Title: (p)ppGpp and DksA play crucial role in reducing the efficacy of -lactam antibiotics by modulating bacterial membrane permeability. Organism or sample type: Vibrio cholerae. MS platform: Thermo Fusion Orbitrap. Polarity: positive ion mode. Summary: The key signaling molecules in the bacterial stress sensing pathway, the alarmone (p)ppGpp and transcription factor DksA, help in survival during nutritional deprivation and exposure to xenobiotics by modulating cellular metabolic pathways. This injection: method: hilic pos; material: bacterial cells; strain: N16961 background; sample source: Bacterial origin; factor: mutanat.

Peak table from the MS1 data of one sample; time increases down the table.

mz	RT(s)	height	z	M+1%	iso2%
324.7404	412	2.5e4	-	-	-
286.7844	412	2.2e4	-	-	-
426.6944	412	1.6e4	-	-	-
400.6704	412	1.4e4	-	-	-
398.6729	412	1.3e4	-	-	-
234.8339	412	1.2e4	-	-	-
288.7820	412	1.1e4	-	-	-
560.6297	412	8.2e3	-	-	-
280.1625	412	8.0e3	-	-	-
321.0614	412	7.4e3	-	-	-
191.1026	413	3.5e4	-	-	-
214.8499	413	2.9e4	-	-	-
586.6533	413	1.8e4	-	-	-
169.0374	413	1.7e4	-	-	-
326.7379	413	1.7e4	-	-	-
424.6967	413	1.5e4	-	-	-
242.7947	413	1.3e4	-	-	-
329.1726	413	1.3e4	-	-	-
588.6509	413	1.2e4	-	-	-
153.9789	413	7.8e3	-	-	-
215.0113	413	7.1e3	-	-	-
250.8078	415	6.0e4	-	-	-
276.8316	415	5.9e4	-	-	-
684.2558	415	5.4e4	-	-	-
476.7442	415	5.0e4	-	-	-
231.0994	415	4.9e4	-	-	-
306.7743	415	4.8e4	-	-	-
388.7200	415	4.3e4	-	-	-
705.1850	415	4.2e4	-	-	-
638.7009	415	4.0e4	-	-	-
450.7205	415	3.6e4	-	-	-
414.7438	415	3.4e4	-	-	-
350.7641	415	3.3e4	-	-	-
612.6770	415	3.2e4	-	-	-
676.6568	415	3.1e4	-	-	-
308.7721	415	2.9e4	-	-	-
550.6767	415	2.9e4	-	-	-
576.7005	415	2.7e4	-	-	-
390.7177	415	2.5e4	-	-	-
378.7861	415	2.5e4	-	-	-
138.9195	415	2.4e4	-	-	-
650.6330	415	2.4e4	-	-	-
614.6752	415	2.2e4	-	-	-
478.7421	415	2.1e4	-	-	-
352.7618	415	2.1e4	-	-	-
452.7180	415	2.1e4	-	-	-
252.8056	415	2.1e4	-	-	-
652.6306	415	2.0e4	-	-	-
640.6988	415	1.9e4	-	-	-
278.8297	415	1.7e4	-	-	-
483.0759	415	1.7e4	-	-	-
712.6330	415	1.7e4	-	-	-
552.6745	415	1.7e4	-	-	-
667.2293	415	1.7e4	-	-	-
678.6550	415	1.6e4	-	-	-
812.5892	415	1.6e4	-	-	-
414.2153	415	1.5e4	-	-	-
416.7418	415	1.5e4	-	-	-
453.1674	415	1.4e4	-	-	-
710.6537	415	1.3e4	-	-	-
357.2403	415	1.3e4	-	-	-
626.6072	415	1.2e4	-	-	-
317.1150	415	1.2e4	-	-	-
750.5888	415	1.2e4	-	-	-
486.6973	415	8.1e3	-	-	-
238.9134	417	7.0e4	-	-	-
376.7879	417	6.6e4	-	-	-
412.7645	417	5.4e4	-	-	-
348.7848	417	5.4e4	-	-	-
334.8736	417	5.3e4	-	-	-
530.8278	417	5.1e4	-	-	-
316.7857	417	4.5e4	-	-	-
271.1307	417	4.4e4	-	-	-
266.8392	417	3.8e4	-	-	-
180.8715	417	3.7e4	-	-	-
140.9365	417	3.4e4	-	-	-
114.8939	417	3.4e4	-	-	-
124.9227	417	3.1e4	-	-	-
414.7624	417	3.1e4	-	-	-
446.7618	417	3.0e4	-	-	-
350.7827	417	3.0e4	-	-	-
370.7540	417	2.4e4	-	-	-
448.7412	417	2.1e4	-	-	-
289.1412	417	1.9e4	-	-	-
610.6979	417	1.7e4	-	-	-
510.7416	417	1.6e4	-	-	-
338.8321	417	1.3e4	-	-	-
404.7512	417	1.2e4	-	-	-
312.8082	417	7.5e3	-	-	-
298.8136	419	5.3e4	-	-	-
216.8679	419	3.2e4	-	-	-
79.9898	419	1.4e4	-	-	-
832.9005	422	5.5e4	-	-	-
142.9481	422	5.2e4	-	-	-
278.9538	422	3.9e4	-	-	-
360.9568	422	3.8e4	-	-	-
630.9171	422	2.7e4	-	-	-
80.9480	424	7.0e4	-	-	-
210.9566	424	6.7e4	-	-	-
763.9437	424	6.6e4	-	-	-
